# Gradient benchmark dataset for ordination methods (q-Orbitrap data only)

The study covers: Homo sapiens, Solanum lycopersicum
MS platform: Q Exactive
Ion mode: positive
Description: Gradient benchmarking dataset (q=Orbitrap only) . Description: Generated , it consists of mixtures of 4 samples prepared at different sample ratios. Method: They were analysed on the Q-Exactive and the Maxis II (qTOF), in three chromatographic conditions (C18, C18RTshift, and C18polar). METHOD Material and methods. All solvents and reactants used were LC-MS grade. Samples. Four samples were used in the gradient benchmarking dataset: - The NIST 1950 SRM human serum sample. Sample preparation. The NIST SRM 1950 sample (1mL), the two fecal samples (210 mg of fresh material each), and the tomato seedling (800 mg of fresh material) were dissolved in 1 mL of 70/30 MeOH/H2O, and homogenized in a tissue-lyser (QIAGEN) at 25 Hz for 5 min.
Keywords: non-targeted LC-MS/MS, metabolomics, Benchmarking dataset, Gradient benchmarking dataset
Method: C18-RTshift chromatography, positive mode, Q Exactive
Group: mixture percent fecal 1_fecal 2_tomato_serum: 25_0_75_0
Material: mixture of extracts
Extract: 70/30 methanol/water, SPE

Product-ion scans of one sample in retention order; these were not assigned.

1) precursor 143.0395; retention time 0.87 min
strong (>30%): 120.0234 97.0075
medium (5-30%): 79.0179 88.0231 84.9596 78.9971
weak (<5%): 118.9674

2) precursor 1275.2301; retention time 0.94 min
strong (>30%): 374.9785 519.0208 658.0026 392.9898 659.0075
medium (5-30%): 416.9900 391.9803 452.9900 665.0759 431.0035 234.9907 428.9918 356.9682 440.9896 503.0245 275.9842 415.9826 198.9679

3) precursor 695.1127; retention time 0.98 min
strong (>30%): 377.0178 649.1069 219.0172 161.0120 395.0273 631.0947
medium (5-30%): 158.9963 177.0062 98.9753 201.0066 143.0011 116.9859 222.1128 185.0112 203.0227 237.0287 419.0272 359.0083

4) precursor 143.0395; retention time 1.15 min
strong (>30%): 120.0235 97.0075
medium (5-30%): 79.0180 88.0231 84.9598 78.9972 102.0127

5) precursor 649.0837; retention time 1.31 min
strong (>30%): 358.9847 376.9949 503.0253
medium (5-30%): 436.9958 400.9952 234.9898 424.9945 399.9872 427.0122 340.9739 381.9978 158.9738 496.0958
weak (<5%): 156.9916 407.0325 101.0716

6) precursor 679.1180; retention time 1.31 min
strong (>30%): 361.0220 219.0172 633.1108 161.0125
medium (5-30%): 379.0330 615.1041 98.9751 203.0223 158.9960 177.0071 143.0014 469.0460 343.0135 116.9856 185.0121 201.0061 403.0337 182.9969

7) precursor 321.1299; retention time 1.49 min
strong (>30%): 321.1302
medium (5-30%): 108.0809 196.0966 285.1227 95.0857
weak (<5%): 202.1071 258.1147 123.1162 81.0701

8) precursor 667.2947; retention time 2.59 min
strong (>30%): 667.2918
medium (5-30%): 441.1754 467.1873 578.3983
weak (<5%): 455.9341 133.1006 121.0462 144.9797 161.8429

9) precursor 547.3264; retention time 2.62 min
strong (>30%): 299.1751 547.3231 300.1827
medium (5-30%): 423.2507 422.2427
weak (<5%): 424.2560

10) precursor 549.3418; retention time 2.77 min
strong (>30%): 300.1829 549.3379 299.1749
medium (5-30%): 425.2668 151.0390 227.1539 424.2573 271.1444 285.1600
weak (<5%): 495.5203

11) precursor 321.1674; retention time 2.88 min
strong (>30%): 321.1670 91.0542
medium (5-30%): 228.2321 92.0575 229.2357
weak (<5%): 81.0700

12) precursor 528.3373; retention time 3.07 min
strong (>30%): 457.2089 313.7072 520.2657 241.1061

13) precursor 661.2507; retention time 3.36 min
strong (>30%): 619.2392 559.2176
medium (5-30%): 472.1722 587.2106 457.1511 444.1770
weak (<5%): 431.1711 531.2249

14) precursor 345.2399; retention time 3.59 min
strong (>30%): 345.2415
medium (5-30%): 329.1836 330.1913 285.1970 81.0696
weak (<5%): 97.0649 165.0901 302.9535 79.0546 113.0955 194.8558 120.9265 272.8123 178.9562 182.9975 97.9250

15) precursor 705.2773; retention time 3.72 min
strong (>30%): 705.2750
medium (5-30%): 513.1754 523.1661 555.1862 143.8896

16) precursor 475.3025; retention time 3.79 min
strong (>30%): 475.2996
medium (5-30%): 119.0855 81.0700 187.1480 107.0854 201.1631 95.0856 133.1009 145.1011 163.1112 147.1171 161.1315 191.1433 105.0697 131.0856 93.0696 189.1637 393.3179

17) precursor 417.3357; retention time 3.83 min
strong (>30%): 417.3412 381.3148 399.3243 273.2211 81.0700 109.1011 161.1324 95.0855 125.0960 107.0854 147.1167 159.1167 119.0854 145.1013 105.0699 215.1794 133.1013 255.2102

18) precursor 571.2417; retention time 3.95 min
strong (>30%): 289.1472 286.1434 525.2371 307.1579 293.0540 201.0544 177.0067 158.9962 131.0014 98.9752 149.0120 116.9858
medium (5-30%): 275.0436 349.1689 112.9909 219.0181 134.9958 199.0277

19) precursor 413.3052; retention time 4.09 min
strong (>30%): 413.3087 395.2934 269.1895 105.0698
medium (5-30%): 197.1325 95.0854 143.0852 251.1796 107.0853 157.1009 159.1169 81.0701 145.1009 131.0855 93.0699 125.0958 181.1222 253.1954

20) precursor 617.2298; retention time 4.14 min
strong (>30%): 617.2296 317.1785
medium (5-30%): 282.9793 264.9685 161.0119 335.1887 300.9897 201.0067 143.0014 84.9596 98.9752 182.9960 162.9911 144.9805 116.9857 240.9683
weak (<5%): 246.9580 173.0120

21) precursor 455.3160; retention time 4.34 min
strong (>30%): 455.3109 177.1635 219.1376 173.1321 95.0855 189.1636 187.1475 233.1534 119.0854 161.1323 149.1324 203.1792 133.1013 107.0853 147.1166 121.1013 81.0700 409.3112

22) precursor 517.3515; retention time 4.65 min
strong (>30%): 517.3450 499.3409 81.0699
medium (5-30%): 93.0700 95.0854 107.0856 79.0543 119.0853 131.0854 97.1011 109.1013 121.1010 331.2621 91.0541 81.0336 125.0960 267.1586 147.1167

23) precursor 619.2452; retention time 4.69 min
strong (>30%): 619.2451
medium (5-30%): 337.2042 282.9791 319.1939 300.9896 264.9683 161.0119 143.0013 201.0064 98.9752 84.9596 162.9913
weak (<5%): 116.9859 182.9961 198.9581 144.9805 246.9586 146.9961

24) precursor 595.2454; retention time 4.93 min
strong (>30%): 595.2449 282.9790
medium (5-30%): 313.2046 331.2150 300.9898 264.9686 161.0119 201.0066 143.0014 84.9597 98.9752 182.9964 162.9913 116.9856 144.9805 240.9682
weak (<5%): 246.9577 173.0119

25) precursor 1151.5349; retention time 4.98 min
strong (>30%): 595.2452
medium (5-30%): 282.9792 313.2042 300.9891 264.9677 331.2147 201.0068 161.0116
weak (<5%): 577.2358 143.0015 369.2317 240.9681

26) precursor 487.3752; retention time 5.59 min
strong (>30%): 487.3761
medium (5-30%): 186.9677 473.1971 337.2047 204.9783 319.1940
weak (<5%): 168.9571 242.9942 172.9521 455.1841 228.9778 224.9831 469.2021 190.9628 413.1766 154.9417 431.1878 210.9675

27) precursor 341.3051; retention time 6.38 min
strong (>30%): 341.3068 71.0858
medium (5-30%): 95.0854 85.1012 81.0700 323.2731 109.1011 83.0856 97.1011 123.1167 285.2790
weak (<5%): 111.1167 135.1164 213.1638 107.0852 159.1166 103.0753 93.0700

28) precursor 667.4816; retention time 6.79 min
strong (>30%): 339.2202 667.4814 357.2308 321.2095
medium (5-30%): 345.2375
weak (<5%): 375.2407

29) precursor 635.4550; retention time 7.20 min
strong (>30%): 355.2152 635.4552
medium (5-30%): 337.2043 373.2258

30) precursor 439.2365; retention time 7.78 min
strong (>30%): 337.2045 319.1937
medium (5-30%): 393.2307 360.2209
weak (<5%): 355.2152

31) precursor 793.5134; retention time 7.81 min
strong (>30%): 337.2046 319.1937 393.2301
medium (5-30%): 439.2358 360.2200
weak (<5%): 355.2155

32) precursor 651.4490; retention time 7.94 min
strong (>30%): 335.1516 189.0053 225.0416 279.0892 174.9899 203.0207
medium (5-30%): 169.0152 157.0157 243.0527 131.0001 183.0311 281.1043 227.0580 223.0263 185.0105 140.9840 142.9996 201.0049

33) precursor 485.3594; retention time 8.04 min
strong (>30%): 485.3599
weak (<5%): 283.2621 138.9688 321.2738 119.8766 155.1876 471.3771

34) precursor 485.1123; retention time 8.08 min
strong (>30%): 485.1122
medium (5-30%): 321.2761
weak (<5%): 322.2802

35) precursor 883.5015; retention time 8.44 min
strong (>30%): 883.5015
medium (5-30%): 659.3609 627.2634 97.0284 85.0285 465.2090 91.0388 497.3058 298.9537 405.1387
weak (<5%): 406.1354 176.8428 109.1016 103.0348

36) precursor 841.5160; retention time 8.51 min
strong (>30%): 399.2204 357.2097 375.2198 417.2304 134.9962
medium (5-30%): 361.2051 84.9597 116.9857 463.2365 98.9751 177.0072 333.2100 81.0700
weak (<5%): 158.9963 153.0067 339.1992 102.9702

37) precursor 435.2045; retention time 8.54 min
strong (>30%): 169.0264 112.9997
medium (5-30%): 435.2050 157.0156 130.9998 166.9996 155.0001 142.9999 140.9840 199.0263 171.0304 195.0316 190.9850 181.0155 181.0522 116.9843
weak (<5%): 81.0699 269.0334

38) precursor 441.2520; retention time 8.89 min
strong (>30%): 339.2204 321.2094
medium (5-30%): 395.2465 357.2312 362.2354
weak (<5%): 441.2482 134.9964

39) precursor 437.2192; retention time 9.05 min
strong (>30%): 157.0158 169.0155 131.0001 283.0480 190.9851 142.9998 140.9844 183.0314 171.0312 199.0259 167.0366 269.0322 185.0104 155.0003 172.9743 153.0206 195.0314 181.0516

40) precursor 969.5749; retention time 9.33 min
strong (>30%): 969.5724
medium (5-30%): 659.3583 713.3390 85.0285 551.2831 405.1346 97.0284 73.0287 251.9920 779.6599 91.0392 692.8234 381.4709 629.7515 544.7593 274.0443 243.0847
weak (<5%): 99.0440

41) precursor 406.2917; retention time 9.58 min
strong (>30%): 266.1723 406.2916 248.1618

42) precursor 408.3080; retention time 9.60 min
strong (>30%): 81.0186 250.1774 94.0263 221.1748
medium (5-30%): 266.1723 150.0887 178.1205 164.1044 136.0730 192.1356 206.1511 108.0420 248.1618 122.0574 95.0338
weak (<5%): 406.2927

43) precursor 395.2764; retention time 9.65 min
strong (>30%): 174.9899 331.1774 189.0054 349.1882 116.9717 395.2766 173.0106 116.9843 177.0054 131.0001
medium (5-30%): 145.0156 367.1986 143.0000 313.1666 158.9950 203.0211 185.0106 157.0157

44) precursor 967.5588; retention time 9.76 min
strong (>30%): 967.5582
medium (5-30%): 549.2640 85.0285 497.3091 711.3188 659.3626 405.1360 97.0282 91.0388 827.4997 292.2805 666.7726
weak (<5%): 507.4008 249.9172 148.9244 378.4470 95.0486 217.7579

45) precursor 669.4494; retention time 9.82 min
strong (>30%): 669.4481 639.4385
medium (5-30%): 637.4206 380.2326 365.2079 443.2940
weak (<5%): 609.4269 349.2138 138.9963 246.1198 615.8069 126.9633

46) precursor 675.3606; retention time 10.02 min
strong (>30%): 675.3552
medium (5-30%): 395.1192 373.1378 156.9635 245.1121 196.9938 318.3614 529.2095 265.8294 235.2100 483.2121 411.1657 221.8427 252.8699

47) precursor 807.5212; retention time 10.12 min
strong (>30%): 807.5215
medium (5-30%): 497.3072 551.2823 333.2032
weak (<5%): 93.0693 81.0698 107.0854 184.0734 139.0538 95.0853 302.7259 473.1170 97.1010

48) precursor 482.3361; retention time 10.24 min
strong (>30%): 482.3324
medium (5-30%): 319.2604 85.0285 81.0699 95.0857 186.0658
weak (<5%): 93.9509 388.0395 257.2034

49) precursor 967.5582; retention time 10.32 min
strong (>30%): 967.5601
medium (5-30%): 405.1378 347.0943 85.0285 659.3599 97.0283 497.3049 949.5418 711.3219 331.1868 693.3080 73.0287 243.0831 127.0390 613.2451
weak (<5%): 531.2550 95.0857 207.9254

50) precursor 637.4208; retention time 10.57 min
strong (>30%): 637.4195
medium (5-30%): 577.2677 441.2751
weak (<5%): 423.2677 454.5215 84.9820 345.8692 181.1220 224.0056 84.8694

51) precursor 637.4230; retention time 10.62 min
strong (>30%): 637.4198
medium (5-30%): 441.2772 605.2752 147.1164 166.9174 461.6804
weak (<5%): 590.3153 211.9455 353.2961 94.8744

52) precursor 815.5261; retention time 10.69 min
strong (>30%): 815.5269
medium (5-30%): 184.0730 519.2936 521.3116 81.0701 93.0697
weak (<5%): 79.0546 399.9134 86.0968 106.0517

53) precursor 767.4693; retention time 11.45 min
strong (>30%): 767.4682
medium (5-30%): 81.0699 95.0855 491.2628 79.0543 97.0283 626.5207 93.0697 121.1008 624.2040 399.9585 519.2921 489.2431 135.1168 109.1014 362.9704 289.2222 117.0694

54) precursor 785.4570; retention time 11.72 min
strong (>30%): 785.4593 184.0730
medium (5-30%): 86.0964 185.0765 124.9998
weak (<5%): 186.0780 564.5267

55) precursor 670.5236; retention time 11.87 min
strong (>30%): 333.2026 334.2062 589.4457 277.1802 137.0595 351.2158 313.2737 295.1905 95.0852 302.1759 81.0702
medium (5-30%): 165.0912

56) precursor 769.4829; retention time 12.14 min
strong (>30%): 769.4852
medium (5-30%): 184.0732 491.2585 554.7831 473.4901 317.7940 93.0701 228.0117 90.1038

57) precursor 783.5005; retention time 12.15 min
strong (>30%): 184.0733 783.4988
medium (5-30%): 86.0965 124.9997 185.0766

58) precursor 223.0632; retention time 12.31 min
strong (>30%): 223.0635
medium (5-30%): 91.9021 147.9117 93.0615

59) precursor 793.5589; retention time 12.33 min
strong (>30%): 793.5496 401.2650
medium (5-30%): 667.4536 91.9072 709.0825 81.0700
weak (<5%): 284.9861

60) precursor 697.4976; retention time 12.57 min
strong (>30%): 697.5015
medium (5-30%): 417.2599 401.2650 262.2520 95.0853
weak (<5%): 124.0262 133.1001
